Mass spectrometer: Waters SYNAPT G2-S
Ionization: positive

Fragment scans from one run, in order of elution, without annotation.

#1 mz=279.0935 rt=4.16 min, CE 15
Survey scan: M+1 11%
m/z|height
279.0961|10000
201.0419|7148
202.0500|3440
201.0472|2732
173.0486|818
113.9615|804
148.0301|804
188.9449|804
81.9353|762
148.8236|663

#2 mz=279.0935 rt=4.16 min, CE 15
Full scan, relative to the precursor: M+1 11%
m/z|height
201.0442|10000
279.0960|5981
202.0463|1396
171.0329|1097
173.0483|1005
183.0347|901
150.8325|614
215.9532|601
227.2333|574
256.2026|561

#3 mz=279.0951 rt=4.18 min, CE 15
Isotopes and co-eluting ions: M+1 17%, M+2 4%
m/z|height
201.0424|10000
279.0968|6328
133.0138|2191
170.0281|1138
202.0469|1101
271.9995|799
116.9255|666
171.0319|666
128.0529|569
88.1013|545

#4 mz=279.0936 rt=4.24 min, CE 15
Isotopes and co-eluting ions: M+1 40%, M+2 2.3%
m/z|height
201.0438|10000
279.0966|5410
173.0481|3174
202.0493|1656
202.0441|773
127.9604|621
111.9514|607
171.0321|594
77.0334|552
201.0848|552

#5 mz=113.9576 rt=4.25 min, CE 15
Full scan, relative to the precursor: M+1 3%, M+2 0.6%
m/z|height
99.7388|10000
92.3005|5303
58.7411|4783
93.4834|3479
69.0271|3218
52.5034|2435
77.2234|2347
79.6019|1653
97.5753|1533
102.7830|1478

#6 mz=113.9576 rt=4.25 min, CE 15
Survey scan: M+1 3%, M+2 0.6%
m/z|height
113.9597|10000

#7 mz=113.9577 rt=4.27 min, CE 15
m/z|height
78.9619|10000

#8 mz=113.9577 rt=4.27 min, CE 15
m/z|height
57.1724|10000

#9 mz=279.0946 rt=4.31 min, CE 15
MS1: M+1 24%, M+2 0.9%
m/z|height
201.0443|10000
279.0961|7983
202.0469|845
264.2760|750
271.1385|723
173.0482|684
260.8261|569
183.0303|555
203.0485|543
129.0586|515

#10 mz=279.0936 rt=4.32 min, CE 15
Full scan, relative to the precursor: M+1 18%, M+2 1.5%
m/z|height
201.0434|10000
279.0964|5952
202.0480|2041
268.7325|1094
173.0506|957
276.7984|798
113.9087|580
203.8626|558
203.0484|525
134.0926|503

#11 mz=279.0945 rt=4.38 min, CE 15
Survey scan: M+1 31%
m/z|height
201.0429|10000
279.0936|6670
202.0462|2837
149.0628|2561
120.0801|2223
201.0507|1388
219.0526|1306
99.0141|1272
208.8829|1241
183.0341|1180

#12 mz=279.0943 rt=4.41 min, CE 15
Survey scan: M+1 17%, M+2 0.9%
m/z|height
279.0961|10000
201.0415|7817
171.0322|1503
114.0361|1141
202.0438|1041
183.0341|1040
176.9963|997
174.0503|896
77.0324|723
122.9975|607

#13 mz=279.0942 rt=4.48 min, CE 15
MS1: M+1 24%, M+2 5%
m/z|height
201.0450|10000
279.0965|8994
173.0463|2092
154.0726|1232
95.0008|1138
154.0807|1129
171.0300|1055
203.0486|971
183.0295|955
140.9592|854

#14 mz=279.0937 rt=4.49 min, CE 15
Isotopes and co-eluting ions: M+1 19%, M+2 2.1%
m/z|height
201.0434|10000
279.0965|7241
173.0462|2411
162.1803|2074
218.9620|1185
141.0640|1091
174.0481|997
183.0303|983
171.0336|970
202.0465|970

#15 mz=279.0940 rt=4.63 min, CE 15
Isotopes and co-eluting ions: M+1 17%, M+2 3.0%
m/z|height
201.0434|10000
279.0975|8477
201.0498|3062
202.0462|2983
269.0674|1649
171.0356|1606
163.8806|1334
57.0138|1044
123.9965|947
77.0293|903

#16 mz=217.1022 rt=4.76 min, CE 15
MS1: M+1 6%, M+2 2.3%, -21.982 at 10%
m/z|height
217.1043|10000
151.1314|8906
201.0421|6851
93.9626|5752
94.9983|5479
174.1447|4795
69.9643|4658
58.0448|3835
150.9445|3289
184.0816|2876

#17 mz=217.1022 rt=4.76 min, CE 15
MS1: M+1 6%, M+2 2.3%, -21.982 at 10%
m/z|height
217.1060|10000
118.9141|8506
201.0446|3542
149.1266|3149
189.0697|2834
171.7941|2678
159.0777|2520
174.8822|2126
117.9270|1890
96.9881|1654

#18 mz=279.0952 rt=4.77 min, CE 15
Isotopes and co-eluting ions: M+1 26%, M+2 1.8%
m/z|height
201.0441|10000
279.0967|6675
173.0495|2101
202.0459|1837
171.0333|1129
218.8141|847
152.8770|710
203.0507|616
187.1907|606
220.1233|596

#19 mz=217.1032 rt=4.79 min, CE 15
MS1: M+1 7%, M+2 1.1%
m/z|height
217.1030|10000
106.0806|8574
116.9255|7305
207.2596|6084
96.0986|5396
136.9138|5117
134.0447|4688
50.9273|4011
158.9352|4011
135.9366|3735

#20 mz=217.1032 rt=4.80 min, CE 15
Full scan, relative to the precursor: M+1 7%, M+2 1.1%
m/z|height
118.9141|10000
217.0996|5000
168.9937|4575
56.9579|4148
146.9086|3831
116.9228|3496
140.9108|3191
130.0723|2340
116.9283|1637

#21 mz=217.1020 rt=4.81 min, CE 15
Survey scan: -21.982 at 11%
m/z|height
185.1674|10000
132.8962|7760
217.0997|7326
131.0629|6534
157.1612|6534
112.9858|6328
93.9688|5921
116.9251|5921
203.1404|4490
144.0760|3674

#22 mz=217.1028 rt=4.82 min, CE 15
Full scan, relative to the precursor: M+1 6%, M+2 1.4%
m/z|height
112.9858|10000
136.9823|8877
152.8950|5498
146.0081|5376
211.8391|4875
70.0217|4624
124.8718|4617
64.8848|4500
188.0747|4500
138.9861|4126

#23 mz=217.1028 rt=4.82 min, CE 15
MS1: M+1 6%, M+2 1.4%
m/z|height
194.0793|10000
175.0513|4741
129.9116|4331
217.1030|4021
173.0453|3711
171.0299|3506
159.0420|2681
128.0529|2166
92.0411|1855
199.0860|1855

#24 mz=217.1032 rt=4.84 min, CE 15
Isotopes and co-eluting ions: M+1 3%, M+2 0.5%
m/z|height
127.0008|10000
153.8895|9106
136.9167|8506
175.0085|7461
68.9558|6567
102.0422|6270
201.0430|6270
85.9927|4626
132.8982|4626
129.0511|4180

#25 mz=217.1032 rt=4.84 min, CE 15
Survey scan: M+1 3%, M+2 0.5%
m/z|height
217.1010|10000
145.0600|5117
173.0464|4644
112.9835|4048
183.0362|4048
149.0893|4033
118.9236|3928
142.0585|3691
131.0532|3572
144.9759|3572

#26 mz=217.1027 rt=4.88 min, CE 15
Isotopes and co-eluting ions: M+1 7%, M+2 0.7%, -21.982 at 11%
m/z|height
205.0679|10000
202.1152|4775
203.0829|3513
145.0819|2883
118.9147|2612
190.1509|2612
134.9344|2070
135.9672|1982
201.0384|1888

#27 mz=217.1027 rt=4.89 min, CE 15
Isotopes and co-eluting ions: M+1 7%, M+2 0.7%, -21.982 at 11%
m/z|height
217.1022|10000
86.9439|2876
139.9851|2465
148.9052|2042
177.0437|1760
205.1203|1409
155.0778|1127
171.0220|1127

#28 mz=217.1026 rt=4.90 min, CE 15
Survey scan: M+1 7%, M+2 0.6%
m/z|height
66.8867|10000
217.1000|3218
79.9210|1868
121.9983|1550
136.1405|1361
135.0613|1261
77.0443|1140
194.9928|1076
207.1680|1013
201.0693|886

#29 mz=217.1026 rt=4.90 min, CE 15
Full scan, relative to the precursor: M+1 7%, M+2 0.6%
m/z|height
217.0997|10000
130.8938|8086
215.0609|8086
155.0478|6616
111.0174|6177
118.9165|5000
136.9425|4846
134.9392|4119
138.9603|3823
116.9243|3381

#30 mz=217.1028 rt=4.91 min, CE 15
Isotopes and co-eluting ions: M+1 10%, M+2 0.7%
m/z|height
217.1062|10000
118.9169|9263
101.0418|8823
112.9874|8677
188.9236|8086
124.0382|7207
136.9169|5884
138.9861|5737
202.9364|5737
184.0904|4412

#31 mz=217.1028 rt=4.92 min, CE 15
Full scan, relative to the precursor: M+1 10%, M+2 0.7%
m/z|height
121.9866|10000
118.9141|9678
196.0058|8711
190.0708|8389
202.0531|8066
135.9212|7095
160.9550|7095
217.0999|7095
195.9780|6450
125.0196|5161

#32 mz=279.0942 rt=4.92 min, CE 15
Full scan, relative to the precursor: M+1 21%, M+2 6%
m/z|height
201.0439|10000
279.0969|9717
202.0464|3850
201.0391|2700
121.0245|1183
176.8848|1136
174.0504|1089
173.0461|948
154.1922|852
201.9574|789

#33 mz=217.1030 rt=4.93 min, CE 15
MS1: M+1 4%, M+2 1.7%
m/z|height
118.9152|10000
116.9563|5444
217.1062|4746
129.0635|4678
217.0999|4622
136.9197|4050
116.9251|3545
142.9514|3545
155.1275|2786
174.0767|2405

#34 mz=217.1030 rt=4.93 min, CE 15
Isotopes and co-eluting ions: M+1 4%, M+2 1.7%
m/z|height
217.1065|10000
115.0029|4690
217.0999|3213
175.0939|2471
120.9708|1815
194.9079|1512
82.9753|1462
124.9650|1361
201.1267|1008
112.0445|908

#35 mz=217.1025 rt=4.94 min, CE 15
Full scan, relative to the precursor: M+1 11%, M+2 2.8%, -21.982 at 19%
m/z|height
127.1296|10000
157.9756|9819
173.0485|9644
118.9157|9287
217.1053|7319
88.0131|6606
171.0299|6606
156.8877|6250
175.9442|5894
87.9354|5713

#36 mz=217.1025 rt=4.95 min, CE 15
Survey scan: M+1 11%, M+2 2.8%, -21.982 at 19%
m/z|height
217.1030|10000
136.9270|5469
215.0435|3740
134.9674|2876
205.1589|2734
118.9141|2590
140.9773|2390

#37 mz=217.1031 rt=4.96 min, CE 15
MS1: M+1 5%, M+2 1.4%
m/z|height
98.9872|10000
162.2075|5864
171.1149|3999
127.9460|3794
161.0755|3379
109.1105|2896
196.7974|2759
160.2028|2551
77.0352|2483
162.1888|2207

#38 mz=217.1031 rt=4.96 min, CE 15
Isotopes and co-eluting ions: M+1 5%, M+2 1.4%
m/z|height
138.9271|10000
97.0205|9585
171.0271|6460
133.0482|5000
116.9274|4749
204.0807|4583
201.0415|4375
112.9858|4341
82.1085|3750
82.9742|3750

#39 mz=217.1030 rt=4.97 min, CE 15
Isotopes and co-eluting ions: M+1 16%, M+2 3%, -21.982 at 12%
m/z|height
76.0406|10000
217.1027|5508
92.9594|3696
145.0104|2246
139.9117|2137
159.0520|2065
94.1004|2029
215.0822|1666
74.9466|1589
215.0307|1522

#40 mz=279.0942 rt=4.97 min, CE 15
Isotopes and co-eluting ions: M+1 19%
m/z|height
279.0969|10000
201.0449|7256
173.0475|2910
201.0384|1313
171.0347|1022
176.1036|928
218.9394|771
143.0690|645
154.0689|598
202.0453|598

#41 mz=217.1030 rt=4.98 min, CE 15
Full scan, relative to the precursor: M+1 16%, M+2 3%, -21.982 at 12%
m/z|height
217.1034|10000
207.9411|3853
112.9858|3115
115.0494|2869
63.8921|2118
201.0462|1639
118.9159|1558

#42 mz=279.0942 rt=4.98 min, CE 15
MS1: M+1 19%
m/z|height
279.0961|10000
201.0441|7461
202.0476|4802
158.9703|2563
171.0300|2107
173.0475|1981
128.0560|1305
152.0556|1002
202.9956|909
210.9985|909

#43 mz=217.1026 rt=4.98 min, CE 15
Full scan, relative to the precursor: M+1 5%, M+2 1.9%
m/z|height
217.1054|10000
67.9052|7939
112.9862|4121
116.9243|3054
136.9234|2900
136.1159|2825
135.9659|1985
68.0371|1908
77.0301|1375
122.0510|1221

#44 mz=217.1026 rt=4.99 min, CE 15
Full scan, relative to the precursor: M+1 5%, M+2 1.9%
m/z|height
189.8404|10000
189.0205|8955
199.0876|5674
86.9704|3582
130.8951|3123
87.8631|2837
56.9586|2388
185.1170|2239
201.0674|2239

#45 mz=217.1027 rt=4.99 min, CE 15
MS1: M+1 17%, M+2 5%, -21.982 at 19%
m/z|height
217.1008|10000
144.8655|6802
213.0706|6802
60.0762|6099
127.9633|3999
186.0619|3899
203.1389|3701
147.0528|3501
97.9209|3201
161.0550|2600

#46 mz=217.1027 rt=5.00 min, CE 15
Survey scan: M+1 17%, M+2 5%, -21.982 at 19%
m/z|height
136.9275|10000
217.1005|9434
128.0569|9375
217.1053|8628
134.9357|4062
136.0844|4062
112.9858|3083
173.0415|2344

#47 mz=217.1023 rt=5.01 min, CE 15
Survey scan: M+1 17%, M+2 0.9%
m/z|height
133.9584|10000
136.9252|7559
72.9044|7075
217.1031|5942
198.1850|5610
112.9835|5601
66.9920|2683
199.2356|2439
106.0342|2317
96.9211|1708

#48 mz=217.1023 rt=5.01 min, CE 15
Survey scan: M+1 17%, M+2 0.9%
m/z|height
217.1000|10000
67.0464|6553
112.9851|6323
89.0328|4482
112.9556|4253
136.9267|4023
64.0425|2283
201.0425|2069
179.0302|1840

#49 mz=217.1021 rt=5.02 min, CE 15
m/z|height
217.1013|10000
205.8878|3591
170.9184|2327
59.0031|2163
51.0147|1993
124.0796|1755
118.9156|1183
128.0549|1134
112.9845|1061
78.9520|857

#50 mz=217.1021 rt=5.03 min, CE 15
m/z|height
217.0998|10000
180.1747|3005
177.1225|892
185.9909|892
82.9739|845
104.9521|704
119.1100|704

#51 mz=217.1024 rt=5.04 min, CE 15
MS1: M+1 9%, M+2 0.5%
m/z|height
217.1048|10000
190.0966|2416
136.0439|1636
205.1499|1412
116.9937|1227
177.9765|1114
136.8938|1003
181.9195|1003
125.1161|967
157.0081|892

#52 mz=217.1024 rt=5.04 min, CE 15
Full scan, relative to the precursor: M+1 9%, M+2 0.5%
m/z|height
112.9845|10000
217.1032|9482
141.0045|4568
186.0881|4094
157.0245|3308
110.9690|2598
161.1189|2598
118.9145|2380
110.9736|1708
143.0688|1497

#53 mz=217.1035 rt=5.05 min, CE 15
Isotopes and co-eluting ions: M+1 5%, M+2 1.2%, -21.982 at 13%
m/z|height
153.9497|10000
217.1048|8105
115.0466|7588
201.0445|6724
188.9320|6377
141.0059|5688
168.1862|4827
145.9197|4800
139.9811|4482
116.9290|3965

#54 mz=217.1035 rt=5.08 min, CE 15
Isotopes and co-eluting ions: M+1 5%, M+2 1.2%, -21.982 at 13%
m/z|height
112.9847|10000
132.8981|5078
91.9585|3491
137.9801|3015
126.8899|2637
134.9347|2380

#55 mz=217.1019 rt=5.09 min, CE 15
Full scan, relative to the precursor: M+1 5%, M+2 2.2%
m/z|height
212.7864|10000
163.8202|7051
164.1115|6885
217.1052|6719
128.9923|6392
114.9790|6230
142.1657|5576
171.0295|5244
116.9274|5068
82.0262|4387

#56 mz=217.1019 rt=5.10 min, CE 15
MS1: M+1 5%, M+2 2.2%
m/z|height
149.1291|10000
109.9665|3306
96.9881|3135
202.1175|2966
112.9834|2712
112.9881|2457
116.9227|2373
152.8081|2373
141.0032|2119
100.9132|1949

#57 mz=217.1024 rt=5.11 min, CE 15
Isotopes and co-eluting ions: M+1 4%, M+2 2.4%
m/z|height
174.8709|10000
132.8981|8550
115.0489|7827
65.0630|6523
207.2276|6230
110.0041|5361
202.0746|5361
177.0184|5220
213.7792|4492
56.9058|4058

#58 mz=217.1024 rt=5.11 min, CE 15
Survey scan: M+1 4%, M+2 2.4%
m/z|height
70.9736|10000
77.0310|8237
167.9649|7939
136.9221|7061
217.1027|6763
117.9245|5586
118.9145|5000

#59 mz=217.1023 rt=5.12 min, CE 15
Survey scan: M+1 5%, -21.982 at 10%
m/z|height
217.1034|10000
114.9786|4055
214.1756|3242
107.9204|2883
108.0821|2883
149.0624|2522
195.0220|2522
115.0020|2343
129.0585|2343
171.0260|2343

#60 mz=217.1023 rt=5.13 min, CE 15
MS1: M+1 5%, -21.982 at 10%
m/z|height
217.0990|10000
199.0856|5591
202.0439|5483
183.0331|4946
132.8955|4302
112.9849|3979
114.9898|3655
84.9671|2151
178.9034|1720
188.1127|1720

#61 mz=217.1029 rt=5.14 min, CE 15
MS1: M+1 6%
m/z|height
129.0634|10000
141.0833|7500
110.9689|6089
146.0891|4783
141.0042|3586
151.0224|3262
70.9738|3044
217.1045|1522

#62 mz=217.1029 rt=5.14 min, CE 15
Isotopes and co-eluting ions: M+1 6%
m/z|height
217.1060|10000
175.0633|3921
162.0522|3572
178.9068|3152
140.0645|2942
182.0479|2871
134.9393|2732
56.9592|2522
116.9238|2451
217.0996|2386

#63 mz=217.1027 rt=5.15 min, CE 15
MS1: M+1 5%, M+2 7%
m/z|height
134.0831|10000
118.9206|4937
114.9984|4624
142.9774|4517
217.1047|3765
137.0344|3440
106.0602|3323
118.9140|2216
111.9588|2104
128.9070|1720

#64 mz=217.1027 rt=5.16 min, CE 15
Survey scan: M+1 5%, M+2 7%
m/z|height
217.1033|10000
97.0538|4243
112.9834|4214
77.0312|3484
171.2026|3333
199.0875|3181
190.0698|2273

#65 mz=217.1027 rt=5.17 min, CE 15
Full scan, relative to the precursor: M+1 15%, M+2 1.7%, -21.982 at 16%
m/z|height
209.9279|10000
217.1009|7451
112.9829|5713
71.9143|4795
165.8033|4695
147.9630|4387
163.1693|4387
188.0533|4082
170.0284|3572
83.1165|3264

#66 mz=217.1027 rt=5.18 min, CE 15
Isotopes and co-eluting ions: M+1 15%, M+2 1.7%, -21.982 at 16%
m/z|height
202.1362|10000
158.0564|8516
217.1035|7227
118.9139|4065
174.8527|4060
186.1230|4060
120.9885|3762
143.0689|3665
95.0122|2971
130.0585|2871

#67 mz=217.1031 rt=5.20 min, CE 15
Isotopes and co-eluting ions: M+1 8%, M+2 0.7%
m/z|height
139.9560|10000
200.0662|3723
217.1004|2783
146.9140|2190
217.1056|1504
100.9239|1387
171.0288|1095

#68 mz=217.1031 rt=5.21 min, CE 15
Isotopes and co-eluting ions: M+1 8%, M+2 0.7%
m/z|height
217.1037|10000
112.9857|7656
142.0549|6875
82.9771|6406
155.0808|4062
118.9152|2812
191.1360|2188

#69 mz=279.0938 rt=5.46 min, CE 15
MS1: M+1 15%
m/z|height
201.0434|10000
279.0961|6396
193.9385|1465
202.0477|1070
235.0482|930
173.0480|751
203.0526|739
145.0155|688
194.0668|561
247.7249|548

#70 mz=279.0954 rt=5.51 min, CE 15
m/z|height
279.0960|10000
201.0435|8379
154.0728|2112
173.0486|1678
183.0309|825
130.1383|742
167.2152|699
196.0887|699
159.9473|629
174.0533|582

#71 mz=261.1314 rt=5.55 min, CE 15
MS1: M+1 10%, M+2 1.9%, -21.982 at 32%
m/z|height
178.9048|10000
261.1276|6416
153.9073|4558
161.1714|3735
261.1327|3486
238.1371|3164
176.0011|2786
54.9757|2722
166.8995|2595
201.2038|2595

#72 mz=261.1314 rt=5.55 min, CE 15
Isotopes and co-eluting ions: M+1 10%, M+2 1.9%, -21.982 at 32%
m/z|height
261.1322|10000
132.8979|2949
154.0834|2805
123.0049|2374
129.0678|2086
82.9732|1997
176.1441|1726
178.9053|1655
136.9206|1439
222.8974|1367

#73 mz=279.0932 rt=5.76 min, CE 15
m/z|height
201.0438|10000
279.0963|5249
173.0482|1901
129.0652|1166
171.0304|1151
202.0455|1008
158.9401|1003
183.0367|758
183.0280|723
111.8455|472

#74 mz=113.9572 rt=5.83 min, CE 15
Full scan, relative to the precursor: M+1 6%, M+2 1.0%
m/z|height
103.5985|10000
69.7095|9702
89.1701|8921
53.5143|6895
51.0477|6616
53.6583|6152
51.8769|5386
68.5768|4431
86.9296|4309
97.5520|3848

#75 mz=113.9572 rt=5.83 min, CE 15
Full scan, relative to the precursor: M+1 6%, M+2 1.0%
m/z|height
67.1186|10000
71.4759|8569

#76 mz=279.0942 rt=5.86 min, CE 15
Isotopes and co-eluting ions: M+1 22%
m/z|height
201.0450|10000
279.0959|6089
194.9043|2408
155.9305|1476
173.0472|999
235.0434|977
202.0467|836
130.9693|803
128.0592|758
216.0737|553

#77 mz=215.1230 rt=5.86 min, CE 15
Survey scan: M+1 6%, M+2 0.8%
m/z|height
70.9738|10000
215.1205|6172
116.9251|5801
176.8808|5430
112.9672|4443
196.1080|4197
131.8900|3333
111.0357|2715

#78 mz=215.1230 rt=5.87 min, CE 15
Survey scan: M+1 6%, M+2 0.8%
m/z|height
215.1264|10000
72.9006|4768
136.0053|3440
130.9771|2423
104.9512|2332
124.9479|2189
215.1206|2007
116.9239|1251
112.8937|1172

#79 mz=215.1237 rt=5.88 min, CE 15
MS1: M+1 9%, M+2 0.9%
m/z|height
136.9248|10000
169.9279|7822
153.8082|7051
61.9176|6499
186.0856|5259
146.0754|5000
204.9120|4744
112.9983|4358
151.0787|3975
131.9626|3718

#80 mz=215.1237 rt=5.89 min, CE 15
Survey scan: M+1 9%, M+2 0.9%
m/z|height
141.0032|10000
175.0464|9575
174.9163|8726
122.0644|7871
87.0376|7446
215.1267|6104
130.9170|5957
95.9990|5317
199.0903|5107
114.9803|4680

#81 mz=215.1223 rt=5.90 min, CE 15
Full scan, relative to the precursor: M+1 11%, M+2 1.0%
m/z|height
197.0336|10000
201.0436|8633
153.1598|6631
66.0200|6313
87.0006|6104
128.9578|3474
115.9462|3264
158.9206|3052
132.9862|2211
170.0217|2211

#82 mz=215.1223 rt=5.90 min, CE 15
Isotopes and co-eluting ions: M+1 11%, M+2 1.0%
m/z|height
215.1238|10000
124.9573|1118
115.0466|994
101.9323|870
134.9366|870
77.0328|807
132.0708|590
157.0237|559
116.9242|466

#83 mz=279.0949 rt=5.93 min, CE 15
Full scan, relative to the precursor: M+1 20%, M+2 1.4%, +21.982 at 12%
m/z|height
201.0435|10000
279.0958|8296
235.0470|1378
202.0494|1301
138.0150|1187
202.0443|1047
199.0267|868
169.0103|855
128.0549|791
124.9360|753

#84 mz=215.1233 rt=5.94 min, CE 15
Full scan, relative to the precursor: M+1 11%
m/z|height
215.1239|10000
119.0798|7129
188.1397|6694
200.2407|5220
209.2150|4087
59.9270|3564
132.9611|2957
90.9447|2947
144.8180|2869
174.0963|2869

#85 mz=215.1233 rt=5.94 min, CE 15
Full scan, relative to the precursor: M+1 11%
m/z|height
157.0857|10000
215.1247|7085
113.0500|3193
158.0923|3193
90.8963|3057
189.0537|2778

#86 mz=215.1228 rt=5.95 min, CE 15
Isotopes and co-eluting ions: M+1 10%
m/z|height
157.0885|10000
122.9516|9180
157.0004|8687
215.1229|8423
82.0084|7378
162.0666|7051
191.8120|6724
141.9729|6392
113.8959|6230
110.9682|5410

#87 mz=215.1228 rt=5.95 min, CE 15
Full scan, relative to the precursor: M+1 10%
m/z|height
215.1203|10000
194.1320|2598
196.9835|1750
109.0180|1469
148.9297|1243
116.9242|1186
112.9857|1017
145.8338|1017
134.9936|960

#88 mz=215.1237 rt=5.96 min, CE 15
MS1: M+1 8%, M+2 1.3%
m/z|height
91.1032|10000
173.0452|7715
114.9458|6572
164.1586|6284
107.0190|6143
79.8886|5713
109.0044|4714
126.9490|4714
199.0859|4570
134.9402|4285

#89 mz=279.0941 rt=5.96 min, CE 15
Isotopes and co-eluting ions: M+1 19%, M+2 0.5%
m/z|height
201.0460|10000
279.0966|5234
235.0448|1649
201.0389|1598
129.0633|1439
153.0631|1067
202.0484|1019
173.0470|1002
207.0577|906
212.2319|647

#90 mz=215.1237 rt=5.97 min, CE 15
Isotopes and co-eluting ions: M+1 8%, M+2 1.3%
m/z|height
215.1210|10000
132.9507|6484
215.1263|6055
188.1157|4702
160.1081|4377
101.1321|2433
136.9258|2271

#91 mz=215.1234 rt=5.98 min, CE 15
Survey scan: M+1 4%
m/z|height
178.2113|10000
93.9223|9443
141.0051|9258
83.0967|9053
124.1655|8887
144.1585|8140
116.9252|7964
159.0365|7222
207.2558|5928
131.1435|5186

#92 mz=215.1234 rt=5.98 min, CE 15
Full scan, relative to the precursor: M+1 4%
m/z|height
215.1210|10000
201.1079|6089
200.1049|5547
130.0250|3728
117.0668|2637
132.8990|2455
136.9268|2181
196.9868|2181
174.1407|2000
168.9358|1909

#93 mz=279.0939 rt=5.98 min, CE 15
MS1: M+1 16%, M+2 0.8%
m/z|height
201.0423|10000
279.0942|7275
202.0492|1873
173.0499|1149
202.0439|807
173.0463|732
184.0353|718
218.0346|704
186.0089|566
154.0681|550

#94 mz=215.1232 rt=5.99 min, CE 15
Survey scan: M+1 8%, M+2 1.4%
m/z|height
213.2443|10000
215.1220|9297
160.0186|8945
155.8400|8770
145.1292|8247
191.1138|7720
211.8500|7544
123.1414|6841
157.9494|6665
135.0400|6313

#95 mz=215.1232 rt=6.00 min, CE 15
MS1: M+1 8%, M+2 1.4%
m/z|height
215.1223|10000
104.9538|8442
156.1529|8184
137.0235|8052
173.0481|6104
185.1089|4546
131.0400|3896
106.9591|3118
159.8887|2727
203.1366|2338

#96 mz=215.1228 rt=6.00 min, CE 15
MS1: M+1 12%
m/z|height
134.9348|10000
215.1220|9829
132.9267|7930
112.9834|7241
171.0283|7070
54.9790|6377
122.9253|6367
148.0528|6367
119.0809|5864
126.8610|5518

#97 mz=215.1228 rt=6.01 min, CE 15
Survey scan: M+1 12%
m/z|height
215.1227|10000
126.9559|5654
174.0098|2610
148.9931|2406

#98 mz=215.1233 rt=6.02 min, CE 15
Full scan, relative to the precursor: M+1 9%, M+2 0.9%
m/z|height
56.9214|10000
215.1267|9307
130.8755|7329
200.9424|5645
104.9601|5444
170.9332|3960
118.9140|3564
112.0434|3464
188.2206|2871
87.8807|2673

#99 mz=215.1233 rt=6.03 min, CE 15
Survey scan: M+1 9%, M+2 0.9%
m/z|height
215.1230|10000
119.0809|2932
118.9118|2715
184.1051|2673
173.0504|2241
134.9393|2235
112.9834|2053
174.9879|1724
118.9161|1578
202.1211|1379

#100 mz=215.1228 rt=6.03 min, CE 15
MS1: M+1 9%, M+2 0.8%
m/z|height
215.1234|10000
55.9837|5547
116.9253|5420
138.9285|3999
151.0501|3677
182.2327|3420
203.1418|3291
200.1041|2903
99.9238|2710
153.9616|2323

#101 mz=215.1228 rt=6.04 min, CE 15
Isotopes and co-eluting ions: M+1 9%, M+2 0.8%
m/z|height
118.9140|10000
116.9273|7661
215.1248|6104
156.9592|4934
65.0295|4417
124.9596|3887
185.1143|3247
103.8991|2959
138.9844|2467
98.0357|2169

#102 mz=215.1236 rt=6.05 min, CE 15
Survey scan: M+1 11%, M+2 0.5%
m/z|height
215.1229|10000
136.9254|2291
84.1005|2122
125.9587|1782
208.2262|1782
93.9954|1698
81.0788|1570
140.9543|1486
118.9146|1443
74.0880|1273

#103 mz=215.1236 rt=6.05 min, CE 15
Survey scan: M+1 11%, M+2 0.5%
m/z|height
118.9160|10000
105.9365|6807
64.9111|4622
131.0675|3271
173.9903|2017
134.9392|1765
215.1274|1765
136.9270|1681
137.0533|1428

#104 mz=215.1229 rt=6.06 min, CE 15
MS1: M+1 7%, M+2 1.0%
m/z|height
189.1755|10000
157.1703|3635
153.1098|3472
114.0474|3223
209.9101|2727
213.1564|2314
115.0476|2148
91.0511|2067
128.0670|2067
79.0100|1984

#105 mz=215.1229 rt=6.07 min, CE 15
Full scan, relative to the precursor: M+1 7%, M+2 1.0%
m/z|height
120.0751|10000
215.1231|7197
131.9259|6099
172.8871|5366
157.0964|5244
174.9889|4512
107.0813|3660
112.9875|3171
174.2032|2927
136.9168|2683

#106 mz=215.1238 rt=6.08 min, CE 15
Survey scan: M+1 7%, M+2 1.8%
m/z|height
215.1240|10000
202.8739|5889
153.0192|3181
163.8785|2751
104.0775|2407
184.0834|1290
136.9142|1281
112.9829|1161
199.0905|1114
136.9261|989

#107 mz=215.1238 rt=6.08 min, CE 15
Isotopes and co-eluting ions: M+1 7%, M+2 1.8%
m/z|height
102.2530|10000
215.1215|6484
76.5914|6348
51.7951|5405
116.9227|2803
157.0173|2026

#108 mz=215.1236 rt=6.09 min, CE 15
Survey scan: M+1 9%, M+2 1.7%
m/z|height
215.1258|10000
93.0010|8047
61.0401|6104
118.9155|4763
183.8746|3621
60.0847|3420
114.9461|3152
157.8537|2749
141.1819|2415
157.9137|2146

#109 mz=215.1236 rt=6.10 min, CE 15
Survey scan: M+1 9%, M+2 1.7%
m/z|height
215.1267|10000
134.0541|3408
123.0853|2715
198.0321|1932
116.9262|1591

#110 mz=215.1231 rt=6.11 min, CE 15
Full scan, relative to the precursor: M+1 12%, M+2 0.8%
m/z|height
179.1447|10000
126.9675|9531
159.0179|8594
169.2145|7812
201.1151|7656
215.1266|7500
135.8341|6719
153.1496|6562
207.9940|5625
212.7577|5625

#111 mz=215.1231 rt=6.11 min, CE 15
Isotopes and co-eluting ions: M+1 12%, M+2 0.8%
m/z|height
215.1227|10000
211.9743|2413
81.0256|1718
155.0673|1254
174.0069|1207
136.9240|1160
82.0281|1021
124.8888|1021
118.9140|882
93.8964|743

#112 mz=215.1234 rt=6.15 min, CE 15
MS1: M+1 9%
m/z|height
215.1229|10000
124.9620|4502
164.1892|4431
127.0673|3645
192.9570|3430
176.9849|3071
97.9607|2358
85.8650|2144
154.0058|2072
200.1900|2072

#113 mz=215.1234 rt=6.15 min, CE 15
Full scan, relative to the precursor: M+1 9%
m/z|height
215.1235|10000
116.9274|1851
124.9596|773
188.7903|773
135.0765|608
136.9283|387
162.0982|387

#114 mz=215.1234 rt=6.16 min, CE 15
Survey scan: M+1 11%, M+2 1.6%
m/z|height
113.0602|10000
215.1213|8794
171.8243|4077
59.0837|4075
118.9152|3770
147.9934|3538
158.0951|3538
96.9314|3462
132.0177|3076
207.9724|3000

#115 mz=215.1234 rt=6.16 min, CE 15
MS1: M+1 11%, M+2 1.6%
m/z|height
215.1257|10000
172.1997|4854
136.9261|4211
134.9347|4167
200.1008|2148
154.9341|1891
127.9731|1804
145.9723|1375
136.9654|859
192.9569|731

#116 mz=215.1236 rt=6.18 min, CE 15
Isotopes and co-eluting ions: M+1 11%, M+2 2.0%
m/z|height
215.1257|10000
153.8564|917
174.0035|826
152.9462|795
197.0263|581
213.0703|551
106.9478|428
144.0392|428

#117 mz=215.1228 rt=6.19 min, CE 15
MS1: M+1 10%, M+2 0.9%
m/z|height
215.1230|10000
178.9916|9951
187.7910|4690
114.9270|2472
125.9659|2408
92.8978|2281
58.0034|2218
67.9847|2155
116.0274|1838
128.9686|1711

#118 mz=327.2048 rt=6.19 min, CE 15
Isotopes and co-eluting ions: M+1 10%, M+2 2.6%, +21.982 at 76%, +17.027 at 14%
m/z|height
169.8586|10000
96.0497|9287
237.9265|7617
72.9318|6904
189.9614|6431
239.1247|6431
270.8875|5952
150.0194|4285
159.9666|3809
198.8692|3809
